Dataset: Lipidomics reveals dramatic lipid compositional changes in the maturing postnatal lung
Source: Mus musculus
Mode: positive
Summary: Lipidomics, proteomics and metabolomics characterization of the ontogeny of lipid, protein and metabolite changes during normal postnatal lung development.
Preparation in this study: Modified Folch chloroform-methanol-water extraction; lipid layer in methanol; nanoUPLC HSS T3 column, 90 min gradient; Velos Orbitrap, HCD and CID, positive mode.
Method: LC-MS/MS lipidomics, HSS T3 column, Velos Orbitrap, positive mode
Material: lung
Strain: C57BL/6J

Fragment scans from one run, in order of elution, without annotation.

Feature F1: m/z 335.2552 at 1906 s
95.0696	6
137.1220	4
149.0967	9
154.9563	5
159.1158	4
161.1099	5
165.0759	8
171.1018	6
175.1373	6
191.0579	5
195.1948	7
201.1342	6
205.1486	8
207.1096	4
209.2041	6
221.1289	8
223.0761	12
233.0840	7
243.1644	6
257.1707	9
267.2836	11
277.1523	8
278.1203	8
285.1792	38
291.1556	7
303.1588	74
317.1723	100
318.1721	22

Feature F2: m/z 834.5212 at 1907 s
183.9868	21
266.9099	3
341.3387	7
355.0638	6
357.1041	7
550.4009	4
578.4674	3
648.6230	4
649.5884	87
651.4190	4
662.5533	4
663.4841	4
675.7045	4
687.3739	6
693.6630	6
736.6306	9
747.5151	100
748.5367	4
749.3706	6
761.5826	11
775.5345	65
790.8633	5
791.6804	5
798.6019	4
800.6975	8
803.2145	4
816.6858	29
817.5751	6

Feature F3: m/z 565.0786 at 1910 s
95.0847	5
96.9326	5
99.9015	6
116.9670	11
121.9743	4
131.8886	5
149.0428	7
184.0717	12
195.0348	100
199.9781	6
203.1520	6
248.9825	4
268.9478	5
271.2062	5
294.9968	5
310.9968	8
329.0056	21
371.0527	33
482.1287	5
503.3252	5
524.1368	5
543.6981	5

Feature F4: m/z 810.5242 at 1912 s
183.9411	100
407.2762	4
409.2072	5
478.3873	5
509.1138	4
524.3842	3
529.4865	4
554.3414	5
625.5681	54
627.6329	8
651.5173	4
669.6356	39
678.4802	3
687.4786	4
707.3020	4
712.4716	4
725.5627	9
726.3975	5
728.4827	4
750.3973	11
751.5579	82
752.5159	17
766.2571	4
767.5361	9
775.5409	6
792.2551	17
792.8982	3
793.5482	6

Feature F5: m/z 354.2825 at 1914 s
88.0760	4
103.0467	100
175.0864	66
211.0640	2
267.0080	4
336.2405	8
337.2212	39

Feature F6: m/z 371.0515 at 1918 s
111.0020	2
129.0571	9
146.9053	7
161.0167	3
194.9793	21
203.0623	3
241.1831	10
259.1614	30
268.9216	5
287.0361	2
294.9403	10
311.2247	18
328.9647	100
353.0533	29
355.0440	69
356.1594	3

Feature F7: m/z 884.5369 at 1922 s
183.9488	16
478.1819	21
483.1700	29
509.0120	27
524.1401	23
599.2797	15
600.4064	18
620.2637	17
624.0399	13
657.2188	13
681.4341	15
699.5737	62
700.2080	13
714.4598	18
792.4730	17
797.4955	100
798.3259	17
802.3866	13
803.4751	14
810.4362	33
823.7321	14
824.5006	19
825.5074	39
826.6549	37
829.5779	14
848.6423	94
853.4963	17
866.7059	87

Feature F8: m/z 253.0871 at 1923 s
97.0265	2
121.1537	3
123.0464	3
138.1279	36
139.1333	3
154.1896	2
155.2043	3
156.1423	2
169.0852	3
178.1696	23
181.1548	6
193.1624	8
194.0891	6
195.0448	9
196.1331	98
197.1826	3
211.0877	21
217.2296	5
221.2267	7
235.1423	100
236.1366	56
236.9151	3

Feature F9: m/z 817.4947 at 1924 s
183.9876	59
185.0374	12
335.2864	9
359.2643	42
361.2086	76
385.2958	8
457.2548	15
478.3701	10
479.2591	13
480.3274	14
483.4527	11
506.1373	10
571.5699	10
632.6268	96
633.4615	10
645.5942	69
663.6461	11
676.5016	11
719.5651	26
725.6226	13
757.5232	16
758.6145	10
759.5184	20
781.5493	20
785.7404	14
798.9076	34
799.5663	100
800.5529	14

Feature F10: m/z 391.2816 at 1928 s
71.0732	11
113.0730	32
148.9548	95
166.9578	17
233.1505	2
260.9309	26
279.0603	100
373.3879	3

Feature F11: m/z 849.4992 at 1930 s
184.1046	6
215.2621	5
293.2427	9
311.2728	17
385.2798	100
389.2039	4
392.3651	4
465.3004	5
467.2994	4
521.3356	4
544.4640	4
565.2158	5
576.5033	12
664.6611	16
669.5220	4
695.5000	7
708.5303	6
757.5817	12
767.7687	5
770.1155	4
775.6178	12
790.6227	13
793.6339	8
797.6411	4
819.5618	5
831.5909	65
832.7062	5
840.6498	6

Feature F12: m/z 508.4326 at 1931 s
111.1485	25
149.1414	14
195.1440	17
211.1248	20
241.1369	19
253.9747	16
269.1574	47
281.2347	31
282.1438	13
297.2603	19
307.1790	23
309.0851	19
311.2949	37
329.3170	19
337.2644	14
347.2913	21
365.4008	25
367.1354	15
393.3216	17
429.4164	29
445.4571	100
448.4030	28
449.3773	44
450.2282	16
463.4514	55
473.2844	16
490.3483	93
491.3336	74

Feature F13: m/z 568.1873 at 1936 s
104.1065	37
105.1095	7
106.8950	3
134.1030	3
164.8022	3
172.7903	3
184.0721	100
185.0763	18
186.0766	7
272.9723	4
276.2776	3
282.1109	3
325.3394	4
327.2957	3
400.0540	4
436.4325	4
549.4051	4
559.1537	4

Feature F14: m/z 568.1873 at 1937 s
184.0944	9
355.0680	2
371.0260	45
487.1126	2
505.4960	4
510.3813	4
519.0910	100
519.7802	3
523.6478	3
549.4254	43
550.3653	24
551.3506	7

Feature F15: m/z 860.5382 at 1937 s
106.8916	3
120.9650	6
184.0720	100
185.0749	7
207.9966	24
225.9875	2
436.1752	3
462.2082	4
483.1889	8
483.9154	3
508.7673	3
509.1964	3
510.2012	4
532.8722	3
628.1670	3
675.5271	6
677.4617	7
680.9427	3
746.9219	2
754.9390	3
773.4897	4

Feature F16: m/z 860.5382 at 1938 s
184.1013	9
459.0536	17
485.2935	20
509.2132	6
510.3477	7
576.3648	9
600.5072	11
653.5676	7
658.6245	15
673.6736	6
675.7094	70
683.7666	6
719.6218	6
720.4894	7
727.5082	6
730.5668	6
762.4109	6
773.6227	9
785.6757	7
786.4641	20
800.9597	23
801.5956	41
816.3264	8
817.6895	8
824.5573	21
830.4624	14
842.6913	100
843.5554	23

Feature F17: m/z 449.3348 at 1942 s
123.0830	10
137.0859	7
141.1685	5
277.1874	5
279.1207	7
284.9853	5
289.1936	8
291.2231	6
307.1508	9
309.2611	7
313.3207	21
337.9676	5
361.3968	6
364.8336	10
367.2322	12
368.3174	5
375.3196	5
389.3290	22
390.1985	11
391.2812	9
393.1897	16
404.4063	24
405.7644	7
413.2691	11
420.1113	10
431.3416	100
432.3001	41
433.2206	9

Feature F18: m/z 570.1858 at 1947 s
144.9575	8
159.1993	7
285.2024	44
286.3073	14
337.3203	7
371.1710	7
372.4045	5
373.1985	18
410.2242	5
438.2883	5
447.3570	7
449.3954	6
468.4232	7
470.9659	6
472.3838	4
489.4800	7
494.4156	9
507.5432	7
508.6865	8
510.4442	6
520.0989	5
521.1332	100
525.1288	5
528.1972	6
535.2429	7
552.3665	42
553.4763	57
561.9321	9

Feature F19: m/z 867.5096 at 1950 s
223.1063	4
293.2562	4
311.3046	9
367.3158	5
383.3273	4
385.2309	100
386.3823	4
479.1806	4
480.2890	5
481.3420	8
482.2772	7
483.2382	9
505.2870	10
506.3638	6
507.3077	9
509.2929	4
603.4271	6
682.6334	20
695.5914	31
713.6489	6
769.4790	11
775.5835	6
782.6554	5
807.4646	5
808.7531	9
811.5100	4
849.4811	72
850.4324	7

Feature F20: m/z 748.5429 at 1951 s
184.0157	100
364.2675	14
385.2785	3
478.4127	2
496.4427	3
650.5280	2
730.6520	20

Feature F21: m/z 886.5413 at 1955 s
465.4284	8
483.2392	75
485.3004	61
501.3753	9
509.2372	100
510.3339	8
511.2721	44
511.9130	7
527.3011	7
529.1161	10
559.2714	8
602.6184	11
603.4538	7
626.5155	24
669.5974	16
684.9579	17
701.6570	20
702.7721	13
744.7419	8
788.7126	10
795.7214	8
799.5988	11
811.4309	10
813.5751	21
850.5565	24
854.6234	8
868.6548	71
869.5179	15

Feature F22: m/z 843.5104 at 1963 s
184.0560	35
359.2294	23
361.3296	27
385.1659	32
387.2575	53
457.2679	7
467.3701	7
481.1838	7
482.3734	7
483.2549	14
506.2184	21
507.3158	6
508.3670	8
597.4185	8
641.8367	8
658.5626	67
671.4263	46
685.4214	6
689.5553	15
724.5408	8
745.7378	23
751.4650	13
769.5364	7
782.5817	7
783.4586	24
784.5757	9
785.6143	9
825.6097	100

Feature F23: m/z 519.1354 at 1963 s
95.0848	9
108.0302	4
109.0995	7
123.1170	6
149.0436	9
183.0966	4
210.1836	100
227.2099	20
245.9832	5
262.2511	17
263.2546	7
281.9880	5
299.0592	14
304.9723	5
411.3301	5
441.8944	4
460.2456	10
476.3159	8
483.7952	4

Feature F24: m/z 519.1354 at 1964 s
210.2366	15
280.9753	73
299.0958	7
311.1673	3
313.3580	7
327.1194	3
357.2878	3
415.0237	2
458.4955	4
459.8127	3
474.3327	3
475.5233	3
476.4380	4
501.4858	9
503.0240	100

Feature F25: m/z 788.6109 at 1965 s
184.0021	100
184.9246	5
313.2690	5
478.3715	2
505.3001	2
513.3988	6
603.5719	55
647.5121	8
728.5289	3
729.6656	5
745.5243	3
770.6110	12
771.5822	9

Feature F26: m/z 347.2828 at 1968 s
135.1736	9
175.1481	12
176.0342	8
177.1349	8
189.1205	7
190.1582	13
203.1663	10
204.1622	14
205.1782	9
216.2080	8
217.1786	16
219.2259	8
230.1693	14
235.2437	11
237.1127	12
250.2304	11
251.2027	15
263.2079	12
264.2150	10
265.2104	16
273.1321	10
287.2093	31
290.2463	12
297.2895	17
314.2837	9
315.2558	100
329.2170	25
330.2612	10

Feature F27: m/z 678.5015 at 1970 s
183.9821	100
537.4882	2
548.4883	2
633.3975	2
660.4296	18
661.3801	11

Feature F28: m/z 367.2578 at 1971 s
133.0366	7
165.1832	6
175.1047	14
197.1983	8
199.1522	8
213.0793	6
215.1548	6
219.2306	7
227.1947	6
233.1839	16
237.2644	6
239.1093	5
241.1557	10
255.1506	12
279.1683	8
283.0998	6
293.2508	15
295.2735	10
306.9161	23
307.9329	7
309.1354	18
310.0607	7
311.3411	12
324.1740	5
325.1865	12
339.1026	6
349.2972	100
350.1850	12

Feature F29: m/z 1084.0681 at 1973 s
339.2647	2
414.8738	2
547.0925	5
575.1118	28
601.8494	3
603.0419	100
603.7196	3
681.3988	3
682.3706	3
729.7178	2
833.4855	3
880.7130	2
937.3124	3
977.6659	2
997.6416	2
1001.5404	2
1009.6896	2
1021.5522	3
1024.5310	5
1026.6500	3
1032.4740	3
1047.8451	3
1066.0325	18
1067.1069	34
1067.9668	2

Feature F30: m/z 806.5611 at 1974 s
184.0626	28
339.3326	3
479.2912	2
504.1774	2
568.3090	2
603.4427	14
621.5430	100
623.5734	2
665.6361	5
747.5692	15
774.7524	2
788.4729	18
789.4821	2
